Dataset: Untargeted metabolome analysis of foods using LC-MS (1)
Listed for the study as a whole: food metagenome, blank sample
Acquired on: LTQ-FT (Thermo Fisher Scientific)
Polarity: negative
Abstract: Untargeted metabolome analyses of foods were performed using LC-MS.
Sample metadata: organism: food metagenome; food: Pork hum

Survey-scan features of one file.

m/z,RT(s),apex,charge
1079.180,2405,6.8e4,1
926.478,2405,3.9e4,2
902.448,2405,2.5e4,1
1261.641,2405,2.5e4,2
785.368,2405,1.9e4,1
710.265,2407,3.6e4,2
1138.570,2407,2.8e4,1
681.754,2407,2.3e4,2
1154.592,2407,2.0e4,2
990.507,2407,1.3e4,2
954.987,2409,3.2e4,2
1090.509,2409,1.5e4,2
825.915,2412,4.7e4,2
938.462,2412,2.0e4,1
1018.988,2412,1.6e4,2
776.825,2412,1.2e4,2
475.088,2414,4.4e4,1
1069.512,2414,1.4e4,2
1456.714,2416,1.3e4,3
431.098,2418,3.2e4,1
1104.015,2423,1.9e4,2
1461.702,2427,3.8e4,2
925.477,2427,3.5e4,2
1058.972,2429,3.6e4,2
946.433,2429,2.8e4,2
720.320,2429,2.1e4,1
1077.598,2429,1.3e4,-
1109.493,2431,3.6e4,2
746.372,2431,3.2e4,1
1297.159,2431,2.1e4,2
573.304,2431,1.6e4,-
1254.108,2431,1.3e4,2
241.119,2433,5.2e4,-
1163.045,2433,3.9e4,2
953.477,2433,2.2e4,2
804.411,2433,1.5e4,2
1051.982,2435,7.6e4,2
1256.096,2435,3.7e4,2
917.958,2435,2.4e4,2
483.246,2437,2.8e4,1
1158.030,2437,2.1e4,2
1014.009,2437,1.5e4,2
758.303,2437,1.4e4,-
883.452,2439,5.6e4,1
447.093,2439,4.8e4,1
983.174,2439,3.2e4,1
844.441,2439,1.6e4,1
1072.586,2442,3.0e4,2
864.353,2444,6.7e4,1
903.469,2444,1.4e4,-
277.156,2446,3.5e4,1
1224.613,2446,2.9e4,1
989.510,2446,2.0e4,1
807.425,2448,3.2e4,2
1227.568,2448,1.4e4,2
975.471,2448,1.2e4,2
1341.719,2451,2.7e4,1
982.499,2451,2.0e4,2
1218.642,2451,1.8e4,2
840.447,2451,1.6e4,1
684.357,2453,4.3e4,1
1266.068,2455,2.5e4,2
1016.443,2455,1.6e4,2
1095.570,2455,1.3e4,1
595.130,2455,1.3e4,1
831.879,2457,2.3e4,2
969.960,2459,2.5e4,2
815.357,2459,1.5e4,1
896.402,2461,3.8e4,2
835.876,2463,5.1e4,2
1055.011,2463,4.7e4,2
769.409,2463,2.3e4,1
696.393,2463,2.1e4,1
1012.495,2463,1.9e4,1
1177.518,2463,1.8e4,1
599.319,2463,1.4e4,1
974.427,2466,2.2e4,1
817.930,2468,2.7e4,2
1118.083,2468,2.6e4,2
1002.976,2468,1.9e4,2
922.969,2468,1.4e4,2
1015.453,2470,6.3e4,2
1374.670,2470,1.8e4,2
1096.553,2470,1.5e4,1
758.303,2470,1.5e4,-
782.368,2472,5.9e4,2
1239.617,2472,1.9e4,1
774.384,2472,1.6e4,2
879.451,2472,1.5e4,2
850.941,2474,3.8e4,2
923.387,2474,2.5e4,1
1042.540,2474,2.4e4,1
1166.608,2474,1.5e4,1
1215.543,2477,6.7e4,2
1347.600,2481,3.3e4,2
1090.530,2481,2.4e4,2
899.456,2483,2.6e4,2
512.272,2483,1.7e4,1
792.851,2486,4.5e4,2
356.183,2486,1.4e4,-
